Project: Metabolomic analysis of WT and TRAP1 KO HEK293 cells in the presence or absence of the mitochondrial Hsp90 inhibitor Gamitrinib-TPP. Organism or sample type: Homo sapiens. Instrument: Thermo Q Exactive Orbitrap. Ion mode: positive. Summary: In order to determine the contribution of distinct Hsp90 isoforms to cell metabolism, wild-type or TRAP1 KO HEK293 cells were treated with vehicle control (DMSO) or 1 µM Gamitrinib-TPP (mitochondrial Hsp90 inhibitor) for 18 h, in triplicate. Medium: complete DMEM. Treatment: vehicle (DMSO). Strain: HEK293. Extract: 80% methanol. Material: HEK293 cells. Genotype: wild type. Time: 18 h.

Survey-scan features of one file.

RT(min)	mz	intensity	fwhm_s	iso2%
13.50	589.044	1.5e5	16	-
13.50	611.026	3.9e4	15	-
13.50	665.038	3.4e4	11	-
13.50	321.058	3.1e4	19	-
13.50	669.918	2.9e4	29	-
13.50	364.065	2.7e4	16	-
13.50	220.925	1.6e4	13	-
13.52	145.097	2.9e4	122	-
13.52	823.903	2.4e4	19	-
13.52	400.244	2.3e4	28	-
13.52	748.909	2.3e4	21	-
13.52	366.096	2.3e4	11	-
13.52	222.112	1.9e4	83	-
13.52	226.180	1.9e4	170	-
13.52	606.982	1.7e4	10	-
13.54	725.925	1.6e5	19	-
13.54	567.062	4.1e4	13	-
13.54	284.053	2.0e4	15	-
13.54	605.018	1.8e4	9	-
13.54	845.893	1.6e4	13	-
13.56	278.063	1.7e5	15	-
13.56	241.049	1.6e5	20	-
13.56	283.019	8.5e4	20	-
13.56	214.091	8.1e4	23	-
13.56	545.959	7.3e4	21	-
13.56	199.180	5.8e4	21	-
13.56	567.969	5.5e4	23	-
13.56	608.004	4.7e4	13	-
13.56	218.984	3.6e4	21	-
13.56	260.011	3.2e4	20	-
13.56	668.974	1.7e4	11	-
13.58	546.999	2.2e5	15	16
13.58	261.037	1.4e5	16	-
13.58	183.061	9.0e4	23	16
13.58	589.992	8.7e4	16	19
13.58	262.050	8.4e4	19	-
13.58	586.976	7.8e4	14	-
13.58	243.026	7.6e4	18	-
13.58	631.020	7.0e4	14	-
13.58	225.016	6.9e4	15	-
13.58	649.932	6.2e4	14	23
13.58	127.039	5.2e4	16	-
13.58	538.083	3.2e4	15	-
13.58	304.175	2.8e4	117	-
13.58	124.024	2.6e4	24	-
13.58	318.040	2.5e4	14	-
13.58	207.005	2.4e4	15	-
13.58	224.088	2.3e4	24	-
13.58	610.184	2.0e4	201	-
13.58	671.917	1.7e4	7	-
13.60	213.098	1.5e5	21	-
13.60	605.980	1.3e5	18	-
13.60	551.953	1.0e5	16	24
13.60	589.009	9.9e4	15	-
13.60	194.085	8.1e4	25	-
13.60	258.110	6.0e4	15	-
13.60	138.091	5.9e4	433	-
13.60	768.032	2.9e4	14	-
13.60	166.054	2.3e4	25	-
13.60	644.975	2.1e4	16	-
13.60	437.134	2.0e4	15	-
13.60	136.056	1.9e4	23	-
13.60	139.018	1.9e4	16	-
13.60	671.923	1.9e4	28	-
13.60	97.028	1.8e4	16	-
13.60	749.906	1.7e4	18	-
13.60	424.040	1.6e4	23	-
13.62	199.039	1.3e5	19	-
13.62	175.144	7.2e4	24	-
13.62	649.942	5.2e4	25	-
13.62	200.023	4.4e4	19	-
13.62	359.085	3.8e4	15	-
13.62	727.926	3.2e4	19	-
13.62	174.113	2.9e4	421	-
13.62	741.903	2.8e4	19	-
13.62	912.005	2.6e4	20	-
13.62	279.005	2.5e4	21	-
13.62	790.010	2.3e4	10	-
13.62	218.034	2.0e4	22	-
13.62	703.956	1.9e4	18	-
13.62	609.007	1.7e4	13	-
13.65	747.907	8.5e4	21	-
13.65	551.968	8.4e4	28	-
13.65	140.002	6.9e4	19	-
13.65	239.139	5.4e4	120	-
13.65	166.051	5.1e4	28	-
13.65	643.926	3.1e4	16	-
13.65	240.065	2.0e4	21	-
13.65	187.180	1.9e4	385	-
13.65	161.092	1.8e4	42	-
13.65	185.021	1.7e4	23	-
13.67	158.012	2.2e4	19	-
13.67	567.930	1.7e4	15	-
13.69	531.990	2.9e4	20	-
13.69	665.910	2.6e4	19	-
13.69	647.936	2.3e4	24	-
13.69	769.891	2.2e4	28	-
13.69	154.123	2.2e4	385	-
13.69	241.154	1.8e4	186	-
13.69	763.884	1.7e4	19	-
